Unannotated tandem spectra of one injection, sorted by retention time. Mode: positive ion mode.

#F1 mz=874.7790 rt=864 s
184.074 | 42; 575.497 | 293; 577.520 | 166; 601.516 | 392; 786.582 | 37;
787.601 | 312; 874.779 | 999

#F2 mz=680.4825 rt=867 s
439.199 | 51; 495.265 | 222; 551.325 | 235; 607.389 | 387; 663.450 | 999;
680.475 | 153

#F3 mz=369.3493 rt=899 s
147.117 | 33; 161.133 | 48; 164.953 | 271; 182.966 | 102; 192.960 | 91;
249.044 | 62; 266.979 | 999; 309.057 | 41; 369.350 | 513

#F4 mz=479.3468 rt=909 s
88.113 | 999; 89.116 | 229

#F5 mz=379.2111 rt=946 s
149.022 | 352; 154.932 | 86; 172.942 | 160; 214.953 | 999; 232.962 | 159;
256.964 | 315; 257.002 | 148; 258.942 | 130; 258.963 | 567; 275.006 | 77;
318.962 | 62; 318.977 | 144; 319.011 | 103; 379.210 | 236

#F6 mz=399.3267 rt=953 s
199.075 | 67; 252.919 | 56; 256.964 | 268; 274.975 | 81; 299.158 | 81;
317.191 | 57; 338.969 | 751; 339.153 | 61; 340.364 | 67; 356.973 | 67;
380.943 | 62; 381.314 | 306; 382.371 | 93; 399.323 | 999

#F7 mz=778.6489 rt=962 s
221.048 | 109; 237.042 | 82; 461.293 | 30; 473.327 | 156; 479.299 | 49;
491.342 | 163; 725.605 | 31; 731.588 | 46; 743.621 | 999; 760.646 | 32;
761.631 | 227; 778.656 | 699

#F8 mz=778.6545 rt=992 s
221.047 | 99; 237.043 | 83; 253.039 | 35; 473.327 | 161; 479.302 | 47;
489.324 | 46; 491.337 | 134; 507.333 | 38; 725.609 | 42; 731.584 | 61;
743.617 | 999; 760.643 | 39; 761.624 | 253; 778.655 | 671

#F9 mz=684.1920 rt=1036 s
221.077 | 27; 341.011 | 25; 341.027 | 67; 355.069 | 189; 429.086 | 292;
684.199 | 999

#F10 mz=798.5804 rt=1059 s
113.132 | 34; 149.023 | 240; 167.034 | 74; 261.146 | 35; 279.159 | 96;
391.283 | 999; 798.583 | 111

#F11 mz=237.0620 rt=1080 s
56.966 | 34; 98.976 | 999; 99.013 | 41; 116.967 | 284; 116.986 | 47;
134.982 | 42; 158.996 | 514; 159.033 | 261; 177.007 | 159; 177.042 | 70;
195.034 | 251; 219.019 | 67; 219.054 | 121

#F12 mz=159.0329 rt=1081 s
54.989 | 121; 56.967 | 110; 71.953 | 118; 98.977 | 999; 99.002 | 31;
116.988 | 50; 141.093 | 68

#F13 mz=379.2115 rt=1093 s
149.024 | 54; 172.945 | 142; 214.954 | 999; 232.965 | 232; 256.965 | 236;
256.996 | 103; 258.946 | 145; 258.968 | 139; 274.970 | 50; 275.007 | 110;
276.951 | 54; 276.976 | 74; 318.939 | 78; 318.995 | 110

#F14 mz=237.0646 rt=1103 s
98.976 | 999; 116.968 | 95; 116.987 | 73; 158.997 | 546; 159.033 | 243;
177.007 | 150; 177.044 | 71; 195.035 | 79; 219.016 | 50; 219.054 | 85

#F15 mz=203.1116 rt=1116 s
82.999 | 614; 101.009 | 999; 102.010 | 49; 111.006 | 38; 119.020 | 224;
125.024 | 36; 143.018 | 217; 143.034 | 41; 143.055 | 354; 161.029 | 151;
161.066 | 296; 203.109 | 195

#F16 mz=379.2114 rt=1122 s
149.023 | 62; 154.933 | 57; 172.943 | 100; 196.944 | 53; 214.954 | 999;
232.964 | 178; 256.964 | 258; 257.000 | 70; 258.958 | 250; 274.974 | 91;
275.010 | 85; 276.972 | 85; 318.996 | 43

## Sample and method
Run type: pooled QC
Study: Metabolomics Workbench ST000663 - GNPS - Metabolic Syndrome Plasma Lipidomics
